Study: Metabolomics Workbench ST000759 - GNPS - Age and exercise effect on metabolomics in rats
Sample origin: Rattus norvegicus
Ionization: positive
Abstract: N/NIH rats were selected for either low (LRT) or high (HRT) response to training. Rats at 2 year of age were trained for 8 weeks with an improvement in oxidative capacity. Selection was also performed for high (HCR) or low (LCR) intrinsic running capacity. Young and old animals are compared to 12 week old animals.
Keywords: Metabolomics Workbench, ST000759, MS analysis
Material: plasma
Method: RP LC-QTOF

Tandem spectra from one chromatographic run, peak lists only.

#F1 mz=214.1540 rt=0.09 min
77.0363  4
84.0786  4
85.0357  15
101.1029  5
102.0896  8
113.0295  50
127.0817  36
130.0917  4
131.0777  6
140.9940  4
143.0692  4
154.1161  6
155.0749  54
172.0697  6
172.1382  5
197.0548  5
197.0787  8
197.1192  100

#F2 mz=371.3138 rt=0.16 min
59.0603  100
88.1092  20
100.1080  4
101.0553  8
102.1232  8
111.0391  12
129.0489  34
147.0588  10
204.9632  2
241.1684  2
250.9761  4
259.1799  18
266.9910  4
270.1285  3
310.9489  5
311.1269  3
354.3368  7

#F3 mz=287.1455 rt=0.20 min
59.0608  32
88.1097  47
100.1093  46
102.1233  28
106.9603  75
128.9467  86
138.9985  30
166.9796  40
166.9905  24
167.0139  65
203.1290  100
226.9646  21
227.0139  78
227.0448  47
227.0671  34
245.1376  70
270.1308  42
270.2027  39

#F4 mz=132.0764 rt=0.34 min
56.0504  2
58.0658  4
68.0489  5
69.0670  5
72.0552  3
86.0587  9
86.0933  88
87.0525  6
87.0747  4
90.0523  100
114.0653  2

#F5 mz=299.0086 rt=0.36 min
96.9214  4
98.9196  5
104.9908  2
112.8958  6
116.8942  3
130.9409  2
135.0032  100
166.9509  7
186.9974  4
201.0713  3
212.1288  2
217.0060  9
217.0825  3
238.8838  4
299.0091  58

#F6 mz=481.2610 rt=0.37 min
136.9403  100
202.9671  7
218.9426  74
234.9164  23
284.9720  8
300.9462  71
316.9198  84
382.9505  15
398.9216  10
481.2578  26

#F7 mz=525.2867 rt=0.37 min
114.8954  12
166.9522  5
262.9253  15
278.9015  17
278.9574  4
284.9709  6
344.9892  9
360.9002  4
360.9607  22
361.1295  4
384.9504  5
426.9352  12
427.0604  4
442.9059  16
443.1712  7
453.9557  5
465.0735  4
525.2789  100

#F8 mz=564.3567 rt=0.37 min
112.8994  14
136.9403  62
202.9705  15
218.9419  36
219.9383  21
292.8736  19
300.9463  57
301.9444  47
301.9607  14
316.9170  18
383.9428  26
398.9240  19
399.9202  19
400.0684  22
465.9599  42
481.9265  26
547.3343  50
564.3530  100

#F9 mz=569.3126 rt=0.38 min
112.8953  34
136.9382  27
166.9504  41
218.9439  20
284.9734  20
292.8761  28
300.9463  20
306.9173  26
307.0101  100
330.9497  18
389.0952  21
404.8880  19
405.0447  37
471.0196  50
471.0967  26
471.1723  22
486.9774  20
486.9985  52

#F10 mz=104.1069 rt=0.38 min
57.8900  1
58.0651  20
59.0737  2
60.0805  32
104.1033  100

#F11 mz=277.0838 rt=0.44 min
96.9265  3
98.9769  12
112.8962  31
128.9382  2
135.0064  2
156.9346  5
157.0190  13
157.0513  4
159.0298  2
171.0443  1
172.9639  2
195.0366  4
195.1130  1
216.9945  3
217.0607  4
217.0769  1
259.1319  3
277.0844  100

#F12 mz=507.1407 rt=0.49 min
409.1532  2
425.1377  100
507.1379  12

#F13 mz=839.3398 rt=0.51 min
425.1376  35
453.1678  100
839.3403  12

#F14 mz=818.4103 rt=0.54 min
119.0856  11
135.0803  3
267.1226  2
281.1374  6
387.1802  26
404.2068  16
415.2115  100
432.2382  51
818.4104  28

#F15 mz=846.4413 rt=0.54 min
119.0857  14
135.0803  5
281.1384  10
295.1170  3
397.2007  3
415.2099  100
432.2367  44
846.4395  19

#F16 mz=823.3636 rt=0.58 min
409.1647  22
437.1957  100
823.3704  29

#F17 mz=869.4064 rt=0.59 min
453.1692  44
454.1733  64
455.1704  100

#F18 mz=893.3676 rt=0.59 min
437.1955  6
453.1697  100
454.1714  8
478.1725  7
479.1683  89
479.3270  2
875.3553  3
893.3719  43

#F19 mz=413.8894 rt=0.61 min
88.1139  33
88.1183  22
119.0836  34
129.0522  9
133.0649  100
135.0791  9
263.1284  38
397.1831  71
399.1809  31

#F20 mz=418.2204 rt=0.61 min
91.0566  1
92.0574  2
105.0659  1
115.0527  3
119.0850  52
120.0882  51
121.0925  15
122.0942  3
133.0647  1
135.0795  6
136.0817  3
137.0849  3
138.0905  2
297.1188  2
298.1284  2
383.1862  2
401.1954  11
418.2188  100

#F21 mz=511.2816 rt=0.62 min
97.0767  30
437.1944  18
453.1667  100
511.2845  35

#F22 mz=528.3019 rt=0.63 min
114.0654  21
114.0918  13
119.0849  50
133.0866  5
135.0784  12
195.1225  4
281.1422  9
295.1143  4
327.2027  23
334.0604  4
397.2108  4
405.3277  7
415.2108  100
453.1559  5
454.1629  12
468.1301  12
493.3875  8
511.3878  16

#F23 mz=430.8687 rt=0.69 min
98.9919  6
111.0442  12
119.0873  42
133.0653  100
135.0782  13
147.0649  12
151.0748  7
263.1271  31
279.1225  48
281.1435  6
297.1315  86
395.1855  10
395.2997  34
413.2044  29
413.2955  29
414.2024  10
415.1992  19
415.2242  38

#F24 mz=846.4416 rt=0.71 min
119.0862  11
135.0810  4
281.1393  8
295.1187  2
397.2027  2
415.2114  100
432.2382  35
846.4417  14

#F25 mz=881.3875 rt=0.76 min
453.1673  18
467.1839  100
881.3877  21

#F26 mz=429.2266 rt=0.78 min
83.0507  5
119.0846  36
133.0641  3
133.1021  26
135.0796  3
145.0569  3
147.0817  3
149.0950  4
175.0163  4
227.0444  6
295.1300  2
309.1765  10
313.1199  52
330.1470  3
369.1798  63
411.1772  6
411.3185  3
429.2302  100

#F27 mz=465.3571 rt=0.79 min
97.0751  3
165.0317  4
298.1327  2
349.1008  5
353.1889  5
354.1926  13
361.2471  3
387.3291  7
392.1381  2
392.1637  3
401.3417  6
405.1673  6
411.3314  6
429.3347  17
447.3489  12
448.2094  100
465.3552  26

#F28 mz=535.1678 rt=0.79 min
256.9605  3
437.1907  9
453.1681  100
475.1462  19
535.1683  36

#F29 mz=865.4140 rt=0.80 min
437.1943  18
451.1494  7
451.2092  100
451.3013  2
453.1674  20
865.4093  43

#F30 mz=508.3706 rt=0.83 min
102.1261  12
187.1509  10
223.1727  19
230.2508  15
249.1829  10
251.2102  15
345.2508  10
377.2693  12
393.0848  19
419.3302  16
437.3507  11
449.1429  38
452.1652  21
455.3605  48
473.3475  16
473.3644  87
491.3719  82
508.3706  100

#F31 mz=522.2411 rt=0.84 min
260.9922  5
337.0249  9
393.0867  37
437.1931  3
449.1493  100
466.1764  2
505.2157  10
522.2416  17

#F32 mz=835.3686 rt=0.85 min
287.1466  3
421.2173  100
437.1934  54

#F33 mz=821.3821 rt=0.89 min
407.1839  98
437.1940  100
453.1707  20
821.3872  50

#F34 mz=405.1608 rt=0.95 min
105.0708  4
106.0735  2
133.0661  13
175.0147  16
187.1135  4
256.9588  4
262.9863  4
278.9876  2
293.0353  20
332.1296  3
337.1727  2
345.0077  3
345.2280  7
349.0958  66
360.9977  3
387.2035  2
388.1891  25
405.1644  100

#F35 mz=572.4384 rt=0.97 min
89.0625  3
100.1155  1
133.0858  3
177.1099  4
185.1902  2
221.1390  3
230.2479  4
371.2333  2
415.2531  13
490.2884  3
512.2827  2
512.3336  1
513.1815  2
519.4117  2
537.4130  4
555.1906  1
555.4164  18
572.4363  100

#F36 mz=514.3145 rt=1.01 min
83.0868  2
88.1143  1
100.1136  15
119.0858  6
135.0808  1
281.1397  1
295.1180  1
397.2084  1
415.2112  15
456.2934  1
497.2550  1
514.3185  100

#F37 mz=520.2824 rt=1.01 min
88.1144  10
119.0857  2
184.0741  34
185.0779  6
186.0782  3
217.0998  8
297.1296  3
353.1918  3
438.1967  3
447.1664  9
466.3675  4
502.3232  11
503.2346  100
520.2800  49

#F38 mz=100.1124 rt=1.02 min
53.0424  5
55.0573  100
58.0693  2
83.0875  86
100.1142  89

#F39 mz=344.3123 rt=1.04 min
88.1156  5
98.9843  18
152.0604  3
174.9913  11
215.0268  5
228.1068  4
233.0356  4
250.9980  19
251.0445  5
309.2842  4
327.0082  37
327.0795  100
327.1850  3
327.2026  3
344.3160  15

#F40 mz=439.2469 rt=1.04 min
59.0605  4
83.0547  4
88.1127  12
119.0871  100
133.0636  12
133.0850  4
214.9500  7
256.9602  3
261.1159  29
274.9084  8
333.9966  5
378.8976  8
379.1201  4
379.1430  12
393.3493  4
394.9185  8
420.9896  6
421.2242  6

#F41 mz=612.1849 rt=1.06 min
159.0828  2
215.1407  3
223.0526  8
271.2037  4
274.2789  5
279.1142  13
335.1767  15
483.0526  9
539.0996  20
565.1472  5
595.1642  100
612.1926  59

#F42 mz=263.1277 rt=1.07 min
69.0340  4
82.9987  36
83.0528  9
95.0489  6
101.0092  36
101.9504  4
104.9947  22
119.0893  5
129.0541  8
133.0647  12
135.0793  4
143.0187  24
143.0557  84
161.0681  7
203.0766  15
203.1136  55
245.2312  9
263.1281  100

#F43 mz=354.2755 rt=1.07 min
59.0617  10
74.0987  3
88.1125  100
100.1097  5
131.0928  5
133.0694  12
234.0161  4
255.1654  11
267.1612  4
272.1721  8
279.1729  6
319.1684  10
337.1779  19
337.2407  3
337.2552  7
337.2804  9
337.2887  7
354.2777  48

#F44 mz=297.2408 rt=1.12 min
57.0748  6
121.0306  4
122.0330  6
147.1124  2
149.0235  100
150.0265  87
168.0448  2
205.0854  10
206.0894  17
224.1012  4
237.1442  2
279.2335  11
280.1615  48
297.2408  21

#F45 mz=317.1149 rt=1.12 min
55.0573  1
98.9754  2
112.1217  1
136.9294  2
145.0203  1
196.9144  1
196.9231  3
196.9446  1
246.2146  1
256.1527  2
256.9637  14
257.0050  2
264.2357  8
281.2517  3
282.2534  14
300.2549  2
300.2643  4
317.1148  100

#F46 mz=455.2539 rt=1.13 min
59.0628  44
100.1147  2
263.2399  1
335.1462  3
337.2126  1
384.3338  3
391.3460  2
401.3490  2
419.3528  3
455.2543  100

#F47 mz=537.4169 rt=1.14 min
105.0733  8
106.0758  8
389.3379  15
394.0810  9
399.1762  15
399.2998  12
400.1811  6
477.3047  12
483.3807  15
484.3866  7
501.3927  35
502.3976  25
504.1152  8
519.4025  35
520.1436  12
520.2392  89
520.4165  10
537.4113  100

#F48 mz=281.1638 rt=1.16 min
57.0734  7
65.0389  4
98.9768  4
100.9729  5
121.0265  5
122.0319  4
123.0376  4
149.0246  51
150.0270  79
151.0283  100
158.9948  4
159.0318  5
161.0349  4
206.0914  6
207.0915  11
225.1010  6
263.2388  5
281.1648  33

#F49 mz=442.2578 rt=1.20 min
85.0293  3
88.1142  2
102.1297  2
119.0850  10
133.0648  5
135.0796  4
157.1003  2
207.1054  9
233.1095  5
263.1284  28
389.3074  2
397.2010  100
406.3294  2
424.3434  8
442.2567  46

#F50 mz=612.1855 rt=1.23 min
215.1391  2
223.0534  7
243.1773  3
271.2067  8
279.1160  15
335.1761  14
539.1008  25
582.2806  3
595.1675  100
612.1919  71

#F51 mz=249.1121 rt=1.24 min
69.0388  4
77.0414  4
79.0546  3
105.0706  17
107.0903  3
133.0668  100
151.0790  2
231.1043  8
249.1155  30

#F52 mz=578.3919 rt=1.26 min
104.1078  2
184.0739  13
502.3300  6
520.3403  100
578.3922  14

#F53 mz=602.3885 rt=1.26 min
104.1068  2
184.0732  11
526.3281  6
544.3398  100
602.3887  14

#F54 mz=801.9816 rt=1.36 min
104.1077  3
483.2473  33
507.2495  4
518.3204  8
520.3374  5
542.3195  100
543.3275  3
544.3379  4
566.3316  8
801.9833  38

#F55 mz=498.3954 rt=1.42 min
86.0980  3
104.1077  3
125.0001  4
184.0735  100
185.0766  49
186.0777  37
480.3368  17
481.3740  5

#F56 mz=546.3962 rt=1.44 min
86.0974  3
104.1078  14
124.9999  4
184.0738  100
528.3456  36
529.3740  7
544.6207  3

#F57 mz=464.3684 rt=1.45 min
145.1042  7
149.0961  7
163.1505  12
177.1603  7
187.1480  9
205.1617  13
223.1688  48
391.1118  8
393.3122  9
401.3252  6
401.3391  6
401.3626  5
411.3251  26
429.3396  38
446.3399  6
447.1736  100
447.3478  70
464.3688  58

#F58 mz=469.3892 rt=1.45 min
133.1018  3
283.1749  3
291.2318  11
303.2681  3
309.2457  4
327.2670  3
331.3384  3
349.1668  15
349.3492  6
367.3545  10
379.3376  3
397.3470  9
405.3829  4
415.3566  79
433.3683  69
451.3758  10
452.3654  3
469.3900  100

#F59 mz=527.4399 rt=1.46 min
59.0621  13
104.1081  10
184.0717  38
219.1705  5
312.1232  4
416.0386  4
438.2632  8
455.1993  8
468.2629  3
478.3335  13
492.3101  4
492.4185  4
494.3239  4
495.3199  7
502.3274  4
510.3185  63
518.3292  5
527.4410  100

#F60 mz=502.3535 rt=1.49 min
89.0593  1
104.1080  3
121.0626  1
133.0868  1
161.0182  2
165.0903  1
247.2053  1
291.2316  2
313.2743  4
319.2868  2
335.2488  1
359.2027  5
361.2677  1
399.2461  3
443.2737  25
485.3508  11
496.3339  1
502.3489  100

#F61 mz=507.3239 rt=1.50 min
86.0995  2
104.1085  8
105.0734  3
106.0768  2
146.9818  3
184.0722  19
240.1031  2
249.1160  3
313.2745  4
342.1884  1
419.2405  3
447.1562  2
459.2468  26
462.2855  6
478.3336  15
490.2358  20
496.3388  75
507.3285  100

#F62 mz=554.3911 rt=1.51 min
104.1076  2
184.0739  16
478.3322  7
496.3418  100
554.3942  13

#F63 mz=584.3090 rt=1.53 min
104.1069  3
184.0723  10
421.2307  4
479.3345  6
496.3388  22
497.3400  100
524.3248  3
525.2379  5
549.4460  3
584.3115  34

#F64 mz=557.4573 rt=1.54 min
89.0609  14
133.0862  25
134.0902  9
177.1127  14
178.1167  6
327.2032  5
328.2035  5
371.2274  58
372.2308  100
468.3929  5
486.4020  4
498.3447  4
499.3521  14
504.4149  15
522.4251  48
526.2994  6
527.3058  8
540.4229  36

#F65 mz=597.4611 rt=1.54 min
104.1075  4
184.0735  13
459.2483  3
478.3323  5
496.3405  100
497.3427  5
498.3463  7
518.3274  3
535.2927  4
537.2950  2
597.4579  12

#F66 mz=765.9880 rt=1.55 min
459.2495  25
518.3234  100
765.9894  27

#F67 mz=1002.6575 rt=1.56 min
184.0764  1
459.2455  1
478.3343  1
496.3416  6
510.3552  1
518.3256  5
534.2938  1
754.9938  1
910.5555  1
991.6692  19
999.4321  1
1002.6573  100

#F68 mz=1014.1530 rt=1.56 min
104.1069  2
459.2462  27
460.2506  4
518.3214  100
519.3248  18
1014.1531  90

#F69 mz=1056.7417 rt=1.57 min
459.2480  6
496.3382  3
518.3222  100
560.3033  2
1056.7467  58

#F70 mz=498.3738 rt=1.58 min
86.0975  4
104.1080  23
105.1116  10
106.1143  3
124.9995  7
184.0734  100
185.0766  49
186.0779  37
314.2766  3
315.2817  7
421.2633  3
478.3301  3
480.3359  67
496.7639  5

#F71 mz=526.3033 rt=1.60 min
104.1059  15
177.1137  3
184.0771  4
186.0803  4
262.0905  6
327.1976  7
385.2646  5
459.2405  8
459.2592  6
466.1387  6
478.2434  3
483.2520  9
509.3524  4
509.3891  7
509.4124  8
518.3220  28
518.3508  7
526.2996  100

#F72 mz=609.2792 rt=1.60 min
104.1086  9
184.0720  8
251.9555  1
297.0184  3
416.1573  3
434.1654  4
478.3318  11
490.1917  8
493.2294  18
496.3432  25
504.3482  2
522.3552  48
549.2607  23
556.4413  1
574.4560  6
591.2657  1
592.4649  4
609.2831  100

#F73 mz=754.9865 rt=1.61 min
104.1078  4
184.0738  8
459.2504  22
478.3264  8
496.3408  81
518.3223  100
754.9891  51

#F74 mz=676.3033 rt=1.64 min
184.0724  9
203.0103  2
262.0817  8
500.2433  3
513.1879  25
518.3239  4
556.2661  2
557.2164  2
616.1743  22
616.2918  100
676.2939  6
